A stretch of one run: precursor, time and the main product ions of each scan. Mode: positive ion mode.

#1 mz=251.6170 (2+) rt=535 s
m/z 75.3681, 2 / 78.6802, 2 / 87.0447, 99 / 88.0481, 19 / 251.6168, 33 / 300.3633, 4 / 329.1485, 2 / 330.1523, 6 / 415.1861, 20 / 416.1892, 100.

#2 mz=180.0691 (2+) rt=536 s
m/z 70.0659, 21 / 72.0816, 3 / 88.0400, 100 / 116.0709, 15 / 149.0267, 6 / 180.0681, 25.

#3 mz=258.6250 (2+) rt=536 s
m/z 68.9898, 2 / 81.6991, 2 / 87.0447, 100 / 88.0480, 20 / 258.6250, 85 / 268.1532, 2 / 300.1784, 2 / 300.3153, 2 / 344.1670, 3 / 386.2158, 7 / 429.2028, 17 / 430.2057, 88.

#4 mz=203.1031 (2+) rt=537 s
m/z 60.0452, 3 / 70.0658, 3 / 77.9485, 3 / 84.0811, 2 / 95.0609, 10 / 97.0289, 3 / 100.0760, 8 / 107.0605, 9 / 116.0709, 11 / 125.0708, 8 / 137.0707, 2 / 142.0867, 2 / 143.0893, 9 / 149.0705, 2 / 162.0542, 2 / 167.0815, 14 / 185.0923, 18 / 203.1024, 100.

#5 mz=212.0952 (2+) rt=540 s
m/z 58.0660, 5 / 59.0501, 1 / 72.0815, 4 / 87.0449, 2 / 88.0766, 1 / 90.0921, 3 / 96.0450, 1 / 108.0446, 1 / 123.0115, 3 / 124.0394, 1 / 126.0553, 2 / 168.0687, 1 / 194.0810, 1 / 212.0948, 100.

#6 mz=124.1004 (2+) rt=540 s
m/z 59.0685, 16 / 77.0920, 100 / 124.0997, 3.

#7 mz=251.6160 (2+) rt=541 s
m/z 87.0448, 100 / 88.0480, 17 / 251.6173, 30 / 330.1529, 6 / 415.1879, 17 / 416.1896, 96.

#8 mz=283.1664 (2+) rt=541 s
m/z 55.0551, 8 / 59.0501, 2 / 77.9419, 1 / 78.0217, 1 / 81.5278, 1 / 83.0611, 13 / 85.2757, 1 / 93.5909, 1 / 101.0602, 2 / 183.1131, 5 / 218.5054, 1 / 283.1653, 100 / 300.3197, 1.

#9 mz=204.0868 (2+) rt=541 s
m/z 56.0505, 3 / 60.0453, 3 / 69.0344, 5 / 80.0502, 3 / 81.0341, 4 / 84.0451, 35 / 96.0450, 18 / 97.0289, 4 / 98.0606, 8 / 109.0290, 3 / 126.0552, 71 / 127.0394, 2 / 138.0551, 100 / 144.0657, 30 / 168.0656, 25 / 186.0762, 19 / 204.0871, 14.

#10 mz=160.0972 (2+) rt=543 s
m/z 55.0552, 4 / 60.0817, 4 / 69.0707, 2 / 72.0815, 10 / 73.0848, 11 / 79.0550, 12 / 95.0495, 3 / 96.0813, 9 / 97.0655, 3 / 101.0603, 7 / 107.0494, 3 / 114.0917, 13 / 118.0865, 2 / 119.0901, 5 / 124.0760, 5 / 125.0599, 16 / 142.0864, 11 / 160.0970, 100.

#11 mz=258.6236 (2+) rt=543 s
m/z 78.9235, 4 / 78.9556, 3 / 78.9614, 4 / 82.4418, 4 / 86.2987, 3 / 86.3054, 3 / 87.0448, 100 / 88.0480, 15 / 90.3189, 3 / 121.7874, 3 / 154.3379, 4 / 258.6252, 90 / 267.2722, 3 / 300.3622, 8 / 386.2134, 8 / 428.6839, 3 / 429.2012, 15 / 430.2058, 83.

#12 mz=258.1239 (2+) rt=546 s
m/z 87.0447, 100 / 120.0813, 5 / 215.1040, 2 / 240.0867, 3 / 258.1239, 70 / 267.1493, 2 / 299.1745, 2 / 343.1641, 9 / 385.2103, 9 / 429.2025, 89.

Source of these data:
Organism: Homo sapiens
Acquired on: Thermo Q Exactive HF hybrid Orbitrap
Study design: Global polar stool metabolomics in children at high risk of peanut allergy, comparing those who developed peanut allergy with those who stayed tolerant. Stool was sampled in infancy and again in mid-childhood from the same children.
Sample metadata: material: feces; clinical group: peanut allergic; allergic infant: Allergic 8 yrs; chromatography: HILIC; SeQuant ZIC-pHILIC (150 x 2.1 mm,5um)
Project: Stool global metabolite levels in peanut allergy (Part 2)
